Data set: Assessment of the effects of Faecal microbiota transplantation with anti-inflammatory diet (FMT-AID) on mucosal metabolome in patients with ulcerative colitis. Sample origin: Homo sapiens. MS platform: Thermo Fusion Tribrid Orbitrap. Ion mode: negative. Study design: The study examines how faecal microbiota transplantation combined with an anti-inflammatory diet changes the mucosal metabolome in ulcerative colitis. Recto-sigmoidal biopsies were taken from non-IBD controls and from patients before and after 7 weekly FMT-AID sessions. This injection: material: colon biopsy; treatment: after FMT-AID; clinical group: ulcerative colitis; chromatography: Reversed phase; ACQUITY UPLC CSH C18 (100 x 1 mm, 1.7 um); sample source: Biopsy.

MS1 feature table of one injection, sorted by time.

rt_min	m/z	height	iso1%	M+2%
8.18	227.0926	9.3e4	-	-
8.18	197.0819	5.3e4	-	-
8.18	238.0722	5.1e4	-	-
8.18	175.0974	3.6e4	-	-
8.18	293.0394	2.4e4	-	-
8.18	269.1034	2.2e4	-	-
8.21	624.3734	2.0e4	-	-
8.21	256.0439	1.2e4	-	-
8.23	659.7871	1.6e5	73	-
8.23	127.0763	1.3e5	-	-
8.23	217.1082	9.9e4	-	-
8.23	333.1114	6.6e4	-	-
8.23	200.1292	5.1e4	-	-
8.23	237.0770	2.8e4	-	-
8.23	220.0979	2.7e4	-	-
8.23	194.0668	2.6e4	-	-
8.26	381.1164	5.6e4	-	-
8.26	335.1103	3.9e4	-	-
8.26	239.0537	3.4e4	-	-
8.26	276.0489	2.4e4	-	-
8.26	198.0408	1.8e4	-	-
8.26	360.1306	1.5e4	-	-
8.26	392.1833	1.3e4	-	-
8.29	173.0818	2.3e5	-	-
8.29	398.1066	6.6e4	-	-
8.29	317.1244	5.3e4	-	-
8.29	157.0869	4.5e4	-	-
8.29	329.1034	3.9e4	-	-
8.29	371.0877	3.9e4	-	-
8.29	164.0716	2.6e4	-	-
8.29	828.4013	2.6e4	-	-
8.29	361.1509	2.1e4	-	-
8.29	487.2418	2.0e4	-	-
8.29	270.9918	2.0e4	-	-
8.29	235.9953	1.7e4	-	-
8.29	112.9878	1.5e4	-	-
8.29	222.9503	1.2e4	-	-
8.32	297.1346	7.1e4	-	-
8.32	528.2683	1.5e4	-	-
8.32	258.9603	1.3e4	-	-
8.35	715.3361	4.3e4	72	-
8.35	322.1148	3.0e4	-	-
8.35	389.1248	2.8e4	-	-
8.35	258.1713	2.3e4	-	-
8.35	317.1146	2.2e4	-	-
8.35	206.0459	1.9e4	-	-
8.35	221.0820	1.7e4	-	-
8.35	114.9898	1.5e4	-	-
8.35	240.9289	1.3e4	-	-
8.35	342.0600	1.1e4	-	-
8.35	229.9161	1.0e4	-	-
8.38	224.0120	8.3e4	-	-
8.38	112.0040	1.0e4	-	-
8.41	231.1239	9.3e4	12	-
8.41	189.1132	7.4e4	-	-
8.41	146.9232	4.8e4	-	-
8.41	666.7954	2.3e4	86	-
8.41	207.0511	2.2e4	-	-
8.41	100.0039	1.2e4	-	-
8.41	219.8455	1.0e4	-	-
8.44	193.0506	1.4e5	9	-
8.44	422.1762	4.4e4	-	-
8.44	286.1121	2.1e4	-	-
8.44	261.0381	2.0e4	-	-
8.44	241.0121	1.8e4	-	-
8.44	745.3098	1.6e4	-	-
8.44	166.0145	1.1e4	-	-
8.46	211.0547	5.7e4	-	-
8.46	400.1917	2.4e4	-	-
8.46	167.1077	1.9e4	-	-
8.46	432.1815	1.7e4	-	-
8.46	143.1076	1.6e4	-	-
8.46	431.2291	1.2e4	-	-
8.46	287.1503	1.0e4	-	-
8.49	277.0672	8.1e4	-	-
8.49	125.0971	7.7e4	-	-
8.49	270.0204	4.1e4	-	-
8.49	237.1133	3.9e4	-	-
8.49	515.2193	1.0e4	-	-
8.52	243.1239	1.1e5	-	-
8.52	183.0046	3.0e4	-	-
8.52	337.1233	2.6e4	-	-
8.52	212.0023	1.4e4	-	-
8.52	269.1510	1.3e4	-	-
8.52	267.0732	1.1e4	-	-
8.52	141.0556	1.0e4	-	-
8.55	213.0744	7.0e4	-	-
8.55	241.0732	5.9e4	-	-
8.55	203.1289	3.8e4	-	-
8.55	375.1666	2.9e4	-	-
8.55	381.1074	2.8e4	-	-
8.55	228.0097	2.3e4	-	-
8.55	230.0646	1.7e4	-	-
8.55	255.1142	1.6e4	-	-
8.55	142.9961	1.4e4	-	-
8.55	827.8552	1.2e4	83	-
8.55	291.1464	1.2e4	-	-
8.58	424.1918	1.1e5	-	-
8.58	317.1510	7.1e4	-	-
8.58	245.1396	5.3e4	-	-
